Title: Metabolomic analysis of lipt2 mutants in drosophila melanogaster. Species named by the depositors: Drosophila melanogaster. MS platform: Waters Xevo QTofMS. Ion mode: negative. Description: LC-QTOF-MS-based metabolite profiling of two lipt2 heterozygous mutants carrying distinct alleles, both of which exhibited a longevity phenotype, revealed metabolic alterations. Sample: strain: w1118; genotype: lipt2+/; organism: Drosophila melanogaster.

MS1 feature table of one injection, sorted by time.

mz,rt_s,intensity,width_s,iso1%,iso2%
604.921,990,4.1e0,9,-,-
302.243,990,2.0e0,6,-,-
116.036,990,2.0e0,8,-,-
460.337,991,8.1e0,12,-,-
168.992,992,1.0e1,4,-,-
143.994,992,4.1e0,5,-,-
227.202,992,1.1e1,9,-,-
200.853,992,1.0e1,3,-,-
740.561,992,4.1e0,2,-,-
82.945,994,6.1e0,6,-,-
305.020,995,1.1e1,6,-,-
68.997,995,7.2e0,12,-,-
143.100,995,7.1e0,6,-,-
98.935,995,1.0e1,5,-,-
129.973,995,6.6e0,8,-,-
126.938,995,6.2e0,6,-,-
398.967,995,4.5e0,4,-,-
383.291,995,3.0e0,5,-,-
665.549,996,5.6e0,4,-,-
466.934,997,5.1e0,4,-,-
384.941,997,1.0e1,7,-,-
323.210,997,8.1e0,6,-,-
84.944,997,4.1e0,4,-,-
105.020,998,1.1e1,20,-,-
197.007,999,1.3e1,5,-,-
370.961,999,9.5e0,13,-,-
159.105,999,5.1e0,5,-,-
75.008,999,6.4e0,2,-,-
288.998,999,6.1e0,4,-,-
111.026,1002,1.3e1,6,-,-
334.963,1002,6.1e0,6,-,-
188.004,1007,8.1e0,5,-,-
572.944,1008,9.1e0,6,-,-
145.945,1011,7.1e0,6,-,-
203.993,1011,1.2e1,5,-,-
189.929,1011,9.1e0,5,-,-
296.945,1012,3.0e0,5,-,-
146.899,1013,7.1e0,4,-,-
132.873,1013,1.2e1,3,-,-
126.954,1014,1.3e1,7,-,-
202.913,1015,1.4e1,3,-,-
144.909,1015,9.1e0,7,-,-
200.918,1015,8.1e0,6,-,-
98.906,1015,6.1e0,3,-,-
282.932,1015,3.0e0,7,-,-
112.940,1016,1.2e1,10,-,-
201.029,1016,6.1e0,8,-,-
116.929,1016,1.3e1,5,-,-
127.957,1016,4.1e0,8,-,-
427.922,1016,3.0e0,5,-,-
326.956,1017,7.1e0,5,-,-
142.979,1018,1.1e1,10,-,-
270.973,1021,4.1e0,7,-,-
214.934,1023,4.5e0,6,-,-
196.975,1024,4.8e0,6,-,-
228.952,1025,1.0e1,4,-,-
110.957,1027,2.0e0,6,-,-
142.975,1030,1.2e1,10,-,-
104.950,1031,2.0e0,7,-,-
128.957,1034,8.9e0,6,-,-
284.993,1034,5.1e0,10,-,-
117.927,1034,3.0e0,6,-,-
184.959,1035,8.1e0,6,-,-
249.977,1035,8.1e0,11,-,-
174.959,1037,9.1e0,5,-,-
186.964,1039,3.0e0,6,-,-
142.022,1040,6.1e0,12,-,-
231.977,1042,1.2e1,8,-,-
128.963,1042,6.1e0,4,-,-
186.952,1044,4.1e0,4,-,-
91.004,1047,4.1e0,6,-,-
242.969,1051,1.0e1,5,-,-
128.958,1055,9.1e0,6,-,-
249.985,1057,6.1e0,5,-,-
128.008,1058,2.0e0,7,-,-
284.995,1060,7.1e0,3,-,-
116.926,1061,6.1e0,6,-,-
231.974,1065,6.1e0,4,-,-
128.955,1065,7.1e0,6,-,-
60.018,1066,3.0e0,8,-,-
201.027,1069,5.1e0,5,-,-
102.960,1069,7.1e0,4,-,-
70.949,1070,8.1e0,6,-,-
218.011,1075,7.1e0,4,-,-
236.979,1076,2.0e0,7,-,-
89.031,1077,2.0e0,6,-,-
105.022,1078,2.0e0,6,-,-
116.929,1081,4.1e0,4,-,-
284.994,1083,5.1e0,5,-,-
60.021,1084,4.1e0,5,-,-
223.019,1084,3.0e0,6,-,-
203.986,1089,5.1e0,7,-,-
118.918,1093,1.1e1,9,-,-
188.973,1093,9.1e0,4,-,-
188.967,1096,7.1e0,4,-,-
218.008,1098,9.1e0,13,-,-
142.024,1100,9.1e0,9,-,-
102.953,1101,2.0e0,6,-,-
60.017,1102,5.1e0,6,-,-
142.973,1109,1.4e1,6,-,-
142.019,1111,7.1e0,5,-,-
92.923,1111,3.0e0,6,-,-
60.020,1112,7.1e0,9,-,-
203.987,1115,3.0e0,3,-,-
188.971,1118,1.1e1,13,-,-
142.017,1122,9.1e0,8,-,-
240.973,1123,1.4e1,8,-,-
60.015,1123,5.1e0,9,-,-
118.916,1123,1.2e1,5,-,-
158.986,1125,5.1e0,6,-,-
116.925,1129,3.0e0,5,-,-
242.966,1131,1.3e1,8,-,-
60.015,1131,5.1e0,8,-,-
142.019,1133,1.1e1,9,-,-
240.971,1138,1.4e1,6,-,-
70.947,1140,3.0e0,8,-,-
157.989,1140,3.0e0,5,-,-
104.951,1140,2.0e0,6,-,-
89.018,1142,2.0e0,8,-,-
142.016,1142,9.1e0,4,-,-
192.957,1143,3.0e0,6,-,-
60.014,1147,6.6e0,6,-,-
240.971,1148,1.2e1,9,-,-
186.963,1149,3.0e0,7,-,-
142.970,1150,1.4e1,17,-,-
188.971,1151,1.2e1,8,-,-
244.961,1152,7.4e0,11,-,-
142.975,1153,1.2e1,12,-,-
201.019,1154,5.1e0,8,-,-
242.966,1156,9.1e0,5,-,-
201.026,1158,7.1e0,4,-,-
299.011,1162,6.1e0,4,-,-
218.006,1165,5.7e0,7,-,-
158.985,1165,5.1e0,6,-,-
142.015,1168,8.1e0,8,-,-
284.994,1169,4.1e0,7,-,-
218.010,1175,6.7e0,8,-,-
244.964,1181,7.1e0,4,-,-
128.957,1182,5.1e0,11,-,-
125.048,1182,3.0e0,4,-,-
218.017,1184,5.1e0,8,-,-
284.994,1184,4.1e0,4,-,-
240.970,1186,1.3e1,10,-,-
188.969,1190,7.1e0,6,-,-
